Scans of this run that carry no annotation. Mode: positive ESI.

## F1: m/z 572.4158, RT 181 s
# over 50%
572.4146
# 20 to 50%
425.3282
# 5 to 20%
149.0562 299.1672 339.2881 512.1891 537.4108 555.3211 555.3520
# up to 5%
88.1160 99.0810 171.1741 199.1415 273.1842 294.2048 512.2961 537.3633 555.4608

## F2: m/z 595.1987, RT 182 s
# over 50%
317.1193 454.3437 454.3602 595.2008
# 20 to 50%
59.0626 535.3273
# 5 to 20%
59.0695 184.0715 217.1639 256.9512 302.1432 488.0522 535.1212 535.3102 535.3514
# up to 5%
164.9287 535.1767

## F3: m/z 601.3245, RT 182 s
# over 50%
601.3176
# 20 to 50%
71.0628
# 5 to 20%
583.2824
# up to 5%
59.0609 89.0618 133.0893 221.1384 415.2411 416.2663 533.2944

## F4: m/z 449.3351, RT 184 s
# over 50%
449.3374
# 20 to 50%
59.0625
# 5 to 20%
386.3423 414.3365
# up to 5%
88.1140 322.3133 432.3434

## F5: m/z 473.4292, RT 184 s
# over 50%
88.1130 473.4315
# 5 to 20%
59.0624 195.0933
# up to 5%
413.2512

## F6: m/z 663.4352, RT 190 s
# over 50%
522.4142 663.4335
# 20 to 50%
385.2340
# 5 to 20%
301.1410
# up to 5%
531.4347

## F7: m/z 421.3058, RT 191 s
# over 50%
59.0641 361.1552
# 20 to 50%
231.0151 309.2144 339.2055 403.3617 404.3412
# 5 to 20%
143.1555 149.0318 157.0973 222.1306 257.0025 305.0804 321.1341 339.1847
# up to 5%
143.1192 207.1383 301.1426

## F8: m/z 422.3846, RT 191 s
# over 50%
405.3557 422.3817
# 5 to 20%
59.0646 89.0594 195.1199
# up to 5%
133.0868 323.2256 387.3218

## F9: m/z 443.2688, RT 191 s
# over 50%
323.2249 443.2663
# 20 to 50%
309.2092 383.2487
# 5 to 20%
324.2295 383.2861

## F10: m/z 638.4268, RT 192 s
# over 50%
638.4236
# 5 to 20%
59.0620 582.2495
# up to 5%
337.0229 339.2919 393.0984 394.0961 525.1819 526.1743 581.2323 593.3538 603.5403 621.3091 621.3591

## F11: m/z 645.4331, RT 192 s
# over 50%
301.1407 645.4423
# 5 to 20%
301.0646 367.2825 525.2328 585.3947
# up to 5%
301.0823 585.2549 586.3926 643.2940

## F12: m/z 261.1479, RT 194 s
# over 50%
98.9756
# 20 to 50%
141.0008 159.0027
# 5 to 20%
59.0677 99.9774 135.1186 139.9966 159.0307 159.9911 160.0028 244.1883
# up to 5%
99.9845

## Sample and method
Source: Homo sapiens
Medium: delipidated serum DMEM
Strain: HuH-7_Lok
Genotype: scrambled control
Time: 24 hours
Material: cells
Dose: 200 uM
Method: positive mode QTOF
Treatment: BSA-oleic acid
Dataset: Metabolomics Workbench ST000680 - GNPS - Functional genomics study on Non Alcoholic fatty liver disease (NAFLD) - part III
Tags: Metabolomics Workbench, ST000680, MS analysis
